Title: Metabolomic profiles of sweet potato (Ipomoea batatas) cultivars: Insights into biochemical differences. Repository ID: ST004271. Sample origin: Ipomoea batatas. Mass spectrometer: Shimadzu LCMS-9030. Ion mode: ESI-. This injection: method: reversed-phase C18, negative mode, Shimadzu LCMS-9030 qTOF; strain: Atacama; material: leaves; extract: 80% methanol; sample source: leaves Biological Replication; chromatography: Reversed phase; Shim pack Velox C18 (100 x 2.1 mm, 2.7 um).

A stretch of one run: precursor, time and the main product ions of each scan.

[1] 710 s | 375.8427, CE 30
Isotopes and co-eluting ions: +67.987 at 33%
173.8717 999

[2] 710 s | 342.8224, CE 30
152.8947 999
312.0194 243

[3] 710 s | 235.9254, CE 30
101.9395 999

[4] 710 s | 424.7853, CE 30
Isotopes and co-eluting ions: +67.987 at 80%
240.8527 583
268.8517 999

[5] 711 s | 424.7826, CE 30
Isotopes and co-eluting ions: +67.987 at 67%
226.1500 999

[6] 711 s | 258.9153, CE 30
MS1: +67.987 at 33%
102.9480 999

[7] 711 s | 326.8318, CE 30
136.9097 999

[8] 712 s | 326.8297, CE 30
136.9116 999

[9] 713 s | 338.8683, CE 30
102.9479 999

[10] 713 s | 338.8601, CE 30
102.9484 999

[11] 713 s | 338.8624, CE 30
102.9487 999

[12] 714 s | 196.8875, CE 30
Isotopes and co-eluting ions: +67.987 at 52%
152.8953 999

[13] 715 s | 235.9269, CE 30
101.9415 934
102.9474 999

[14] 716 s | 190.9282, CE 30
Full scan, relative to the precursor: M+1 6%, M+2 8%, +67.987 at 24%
102.9481 999

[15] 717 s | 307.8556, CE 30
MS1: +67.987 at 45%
101.9406 447
129.8817 896
173.8700 999
229.8464 439

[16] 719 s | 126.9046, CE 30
126.9047 999

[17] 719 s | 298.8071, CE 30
126.9044 999

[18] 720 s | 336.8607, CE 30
102.9482 999

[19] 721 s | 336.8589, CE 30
102.9497 999

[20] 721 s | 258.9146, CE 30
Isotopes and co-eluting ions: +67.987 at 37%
102.9482 999

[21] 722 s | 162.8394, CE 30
145.8905 999

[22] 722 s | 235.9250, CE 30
101.9385 999

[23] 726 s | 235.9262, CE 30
102.9486 999

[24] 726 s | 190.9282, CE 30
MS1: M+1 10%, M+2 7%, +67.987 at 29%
102.9489 999

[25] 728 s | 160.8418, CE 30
143.8884 999

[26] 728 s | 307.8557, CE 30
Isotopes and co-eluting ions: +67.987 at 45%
129.8810 999

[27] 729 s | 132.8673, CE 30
116.5476 999

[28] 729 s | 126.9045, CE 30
126.9055 999

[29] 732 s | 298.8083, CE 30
126.1859 152
126.9040 999

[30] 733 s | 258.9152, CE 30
102.9488 999

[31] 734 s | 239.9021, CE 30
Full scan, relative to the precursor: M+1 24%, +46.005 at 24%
153.4396 999

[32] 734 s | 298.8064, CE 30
126.9046 999

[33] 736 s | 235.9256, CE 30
101.9402 668
102.9478 999

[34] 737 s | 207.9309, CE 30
175.3172 999

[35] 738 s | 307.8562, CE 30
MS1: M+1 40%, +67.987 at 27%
101.9406 611
129.8794 999

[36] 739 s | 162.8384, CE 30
145.8901 999

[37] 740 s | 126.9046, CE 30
126.9060 999

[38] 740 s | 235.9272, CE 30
101.9402 999
102.9485 621

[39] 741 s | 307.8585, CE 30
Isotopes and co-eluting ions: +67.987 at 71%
173.8744 999

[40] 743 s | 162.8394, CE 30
145.8927 999

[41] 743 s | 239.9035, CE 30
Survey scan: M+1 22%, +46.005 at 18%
222.0658 999

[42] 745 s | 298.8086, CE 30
126.9035 999

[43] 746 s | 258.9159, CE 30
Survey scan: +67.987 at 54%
102.9496 999

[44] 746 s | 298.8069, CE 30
126.9054 999

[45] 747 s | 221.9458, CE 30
189.8754 999

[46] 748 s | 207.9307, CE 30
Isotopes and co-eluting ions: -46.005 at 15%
122.5385 999

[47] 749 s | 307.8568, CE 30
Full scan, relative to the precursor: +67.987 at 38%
129.8805 999

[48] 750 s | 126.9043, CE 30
126.9029 999

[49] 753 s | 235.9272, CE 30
101.9404 838
102.9488 999

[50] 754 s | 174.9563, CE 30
104.3974 999

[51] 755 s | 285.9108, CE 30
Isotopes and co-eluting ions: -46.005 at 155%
149.9086 999

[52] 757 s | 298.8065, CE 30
126.9040 999

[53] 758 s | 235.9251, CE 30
102.9479 999

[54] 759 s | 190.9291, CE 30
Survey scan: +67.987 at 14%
149.5078 999

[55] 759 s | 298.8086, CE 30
126.9042 999

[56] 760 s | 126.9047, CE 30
126.9050 999

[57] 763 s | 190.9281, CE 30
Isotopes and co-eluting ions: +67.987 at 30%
100.9326 999

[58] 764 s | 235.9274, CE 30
111.8103 999

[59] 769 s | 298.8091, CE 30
126.9040 999

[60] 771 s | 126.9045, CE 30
126.9047 999

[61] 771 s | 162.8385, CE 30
145.8906 999

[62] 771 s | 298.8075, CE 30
126.9050 999

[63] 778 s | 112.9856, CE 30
105.5513 999

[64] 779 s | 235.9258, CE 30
101.9403 670
102.9485 999

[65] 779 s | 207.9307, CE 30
101.9405 999
127.8705 737
